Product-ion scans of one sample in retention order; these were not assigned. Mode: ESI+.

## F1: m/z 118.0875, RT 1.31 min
very strong, above 50% of base peak:
118.0863
strong, 15-50%:
58.0650
medium, 4-15%:
59.0725
weak, below 4%:
70.0649

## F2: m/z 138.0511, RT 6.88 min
very strong, above 50% of base peak:
120.0445
strong, 15-50%:
92.0496 65.0385
medium, 4-15%:
121.0481

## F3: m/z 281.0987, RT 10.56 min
very strong, above 50% of base peak:
281.0977 146.0609
strong, 15-50%:
164.0708 206.0811

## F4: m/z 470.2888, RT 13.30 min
very strong, above 50% of base peak:
470.2881
weak, below 4%:
414.3020

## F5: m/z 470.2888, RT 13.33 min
very strong, above 50% of base peak:
470.2882

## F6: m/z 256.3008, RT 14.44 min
very strong, above 50% of base peak:
256.3005
medium, 4-15%:
144.1751

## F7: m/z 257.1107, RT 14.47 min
very strong, above 50% of base peak:
257.1114
strong, 15-50%:
144.1754

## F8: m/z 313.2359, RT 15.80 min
very strong, above 50% of base peak:
266.0840
strong, 15-50%:
295.0868 267.0897 240.0805
medium, 4-15%:
294.0789 265.0764 296.0899 241.0877 313.2353 268.0938 238.0654 239.0724
weak, below 4%:
311.1992

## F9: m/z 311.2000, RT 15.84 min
very strong, above 50% of base peak:
266.0838
strong, 15-50%:
295.0869 311.1982 267.0918
medium, 4-15%:
240.0801 294.0789 265.0770 239.0729 238.0658 241.0883

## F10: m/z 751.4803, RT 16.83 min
very strong, above 50% of base peak:
751.4813
weak, below 4%:
357.2807

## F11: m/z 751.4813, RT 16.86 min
very strong, above 50% of base peak:
751.4804

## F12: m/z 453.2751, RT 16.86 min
very strong, above 50% of base peak:
453.2741
medium, 4-15%:
227.2004 80.9478 451.3028

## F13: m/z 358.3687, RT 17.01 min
very strong, above 50% of base peak:
358.3676
weak, below 4%:
70.0652 340.3579

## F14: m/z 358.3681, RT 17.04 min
very strong, above 50% of base peak:
358.3683
medium, 4-15%:
86.0965

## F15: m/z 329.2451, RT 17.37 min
very strong, above 50% of base peak:
329.2450
strong, 15-50%:
327.3816

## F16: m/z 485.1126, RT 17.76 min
very strong, above 50% of base peak:
485.1124

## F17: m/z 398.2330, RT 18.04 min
very strong, above 50% of base peak:
398.2335
strong, 15-50%:
149.0228 240.1032

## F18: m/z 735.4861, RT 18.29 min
very strong, above 50% of base peak:
735.4866
weak, below 4%:
592.5384

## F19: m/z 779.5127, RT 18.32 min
very strong, above 50% of base peak:
779.5117

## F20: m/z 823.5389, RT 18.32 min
very strong, above 50% of base peak:
823.5380
weak, below 4%:
595.3286

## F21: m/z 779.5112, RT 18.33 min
very strong, above 50% of base peak:
779.5123
weak, below 4%:
226.9518

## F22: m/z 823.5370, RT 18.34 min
very strong, above 50% of base peak:
823.5389

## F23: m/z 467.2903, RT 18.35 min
very strong, above 50% of base peak:
467.2897
weak, below 4%:
255.2313

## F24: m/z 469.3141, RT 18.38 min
very strong, above 50% of base peak:
469.3138
strong, 15-50%:
467.2899 467.7914

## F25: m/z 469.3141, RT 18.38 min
very strong, above 50% of base peak:
469.3135
strong, 15-50%:
467.2906 467.7914

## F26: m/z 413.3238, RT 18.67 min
very strong, above 50% of base peak:
413.3237
medium, 4-15%:
395.3678 396.3699
weak, below 4%:
159.1172 161.1322 105.0699

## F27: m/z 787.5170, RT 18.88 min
very strong, above 50% of base peak:
787.5177
weak, below 4%:
195.0036

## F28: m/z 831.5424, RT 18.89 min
very strong, above 50% of base peak:
831.5430

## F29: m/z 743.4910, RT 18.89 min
very strong, above 50% of base peak:
743.4913

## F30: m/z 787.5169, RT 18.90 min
very strong, above 50% of base peak:
787.5165
weak, below 4%:
507.2769

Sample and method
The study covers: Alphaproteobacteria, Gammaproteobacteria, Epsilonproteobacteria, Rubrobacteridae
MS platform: maXis
Material: bacterial cells
Method: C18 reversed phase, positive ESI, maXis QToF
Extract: acetone extract of biomass
Dataset: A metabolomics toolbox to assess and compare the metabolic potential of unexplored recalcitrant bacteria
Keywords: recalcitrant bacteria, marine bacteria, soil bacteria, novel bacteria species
